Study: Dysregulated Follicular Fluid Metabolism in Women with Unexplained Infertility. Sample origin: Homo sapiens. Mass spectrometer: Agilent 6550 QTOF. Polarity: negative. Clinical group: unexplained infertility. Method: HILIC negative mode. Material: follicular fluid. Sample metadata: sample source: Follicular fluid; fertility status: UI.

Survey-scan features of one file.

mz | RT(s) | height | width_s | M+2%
144.9921 | 711 | 1.3e3 | 28 | -
210.9934 | 712 | 1.4e3 | 6 | -
336.9976 | 712 | 1.2e3 | 11 | -
341.0015 | 713 | 2.0e3 | 47 | -
154.9918 | 713 | 1.8e3 | 75 | -
186.9976 | 713 | 1.6e3 | 105 | -
294.9911 | 713 | 1.2e3 | 52 | -
321.0028 | 713 | 1.2e3 | 17 | -
270.9815 | 713 | 1.2e3 | 16 | -
348.2249 | 713 | 1.2e3 | 53 | -
291.0036 | 714 | 2.0e3 | 25 | -
391.0014 | 714 | 1.2e3 | 67 | -
244.9868 | 715 | 2.4e3 | 75 | -
280.9942 | 715 | 1.6e3 | 27 | -
292.9840 | 715 | 1.5e3 | 12 | -
272.9956 | 715 | 1.3e3 | 17 | -
192.9888 | 716 | 4.4e3 | 99 | 48
358.9958 | 716 | 2.1e3 | 71 | -
212.9955 | 716 | 1.6e3 | 31 | -
367.0070 | 716 | 1.1e3 | 22 | -
236.9909 | 719 | 2.8e3 | 89 | -
276.9918 | 719 | 2.5e3 | 68 | -
258.9964 | 719 | 1.9e3 | 17 | -
262.9968 | 719 | 1.5e3 | 18 | -
541.3329 | 721 | 7.5e3 | 38 | -
204.9894 | 721 | 4.9e3 | 69 | -
162.9996 | 721 | 3.0e3 | 48 | -
130.9915 | 721 | 3.0e3 | 67 | -
274.9944 | 721 | 2.2e3 | 52 | -
228.9911 | 721 | 2.1e3 | 31 | -
368.9983 | 721 | 1.6e3 | 45 | -
142.9918 | 721 | 1.6e3 | 69 | -
306.9963 | 721 | 1.6e3 | 70 | -
270.9856 | 721 | 1.4e3 | 38 | -
127.0377 | 721 | 1.4e3 | 12 | -
289.0004 | 721 | 1.3e3 | 35 | -
302.9878 | 721 | 1.3e3 | 17 | -
371.0080 | 721 | 1.3e3 | 28 | -
373.0121 | 721 | 1.2e3 | 13 | -
480.3085 | 722 | 8.5e3 | 39 | -
254.9868 | 722 | 3.3e3 | 85 | -
308.9965 | 722 | 2.6e3 | 68 | -
284.9963 | 722 | 1.9e3 | 36 | -
256.9978 | 722 | 1.8e3 | 22 | -
234.9934 | 722 | 1.4e3 | 37 | -
357.0005 | 722 | 1.4e3 | 21 | -
224.9957 | 723 | 2.7e3 | 57 | -
230.9862 | 723 | 2.3e3 | 14 | -
267.0066 | 723 | 1.8e3 | 16 | -
231.0038 | 723 | 1.6e3 | 14 | -
242.9862 | 724 | 4.9e3 | 92 | -
116.9948 | 724 | 3.6e3 | 64 | -
216.9896 | 724 | 3.5e3 | 81 | -
226.9940 | 724 | 2.4e3 | 68 | -
286.9942 | 724 | 2.0e3 | 58 | -
431.3158 | 724 | 1.9e3 | 33 | -
164.9971 | 724 | 1.8e3 | 37 | -
197.0014 | 724 | 1.6e3 | 23 | -
116.9271 | 724 | 1.4e3 | 95 | -
348.9991 | 724 | 1.3e3 | 21 | -
209.0027 | 724 | 1.3e3 | 12 | -
265.0116 | 724 | 1.2e3 | 11 | -
363.0069 | 724 | 1.2e3 | 29 | -
218.9969 | 724 | 1.2e3 | 20 | -
481.3078 | 725 | 2.1e3 | 18 | -
166.9937 | 725 | 1.8e3 | 76 | -
540.3302 | 726 | 2.8e4 | 35 | -
481.3126 | 726 | 2.4e3 | 41 | -
246.9988 | 726 | 2.1e3 | 10 | -
331.0019 | 726 | 1.6e3 | 25 | -
401.0044 | 726 | 1.4e3 | 16 | -
255.2321 | 726 | 1.2e3 | 58 | -
155.8647 | 727 | 2.7e3 | 100 | -
240.9915 | 727 | 2.1e3 | 58 | -
318.9986 | 727 | 1.8e3 | 47 | -
229.0078 | 727 | 1.5e3 | 18 | -
298.9957 | 728 | 1.8e3 | 41 | -
262.9930 | 728 | 1.8e3 | 12 | -
542.3355 | 728 | 1.8e3 | 32 | -
302.9920 | 728 | 1.5e3 | 9 | -
389.0077 | 728 | 1.2e3 | 21 | -
196.9945 | 730 | 1.8e3 | 16 | -
175.0409 | 732 | 3.5e3 | 60 | -
351.0038 | 732 | 1.9e3 | 37 | -
250.9960 | 732 | 1.8e3 | 39 | -
339.0022 | 732 | 1.8e3 | 59 | -
304.9998 | 732 | 1.7e3 | 22 | -
260.9939 | 732 | 1.4e3 | 28 | -
566.3448 | 735 | 3.1e3 | 24 | -
264.9913 | 735 | 2.4e3 | 45 | -
222.9951 | 735 | 2.0e3 | 52 | -
208.9857 | 735 | 1.8e3 | 38 | -
280.9974 | 735 | 1.7e3 | 26 | -
304.9928 | 735 | 1.7e3 | 46 | -
252.9916 | 735 | 1.6e3 | 55 | -
228.9936 | 735 | 1.5e3 | 17 | -
417.0699 | 738 | 6.2e3 | 53 | -
153.8675 | 738 | 3.9e3 | 115 | -
128.9964 | 738 | 3.7e3 | 30 | -
232.9851 | 738 | 2.8e3 | 27 | -
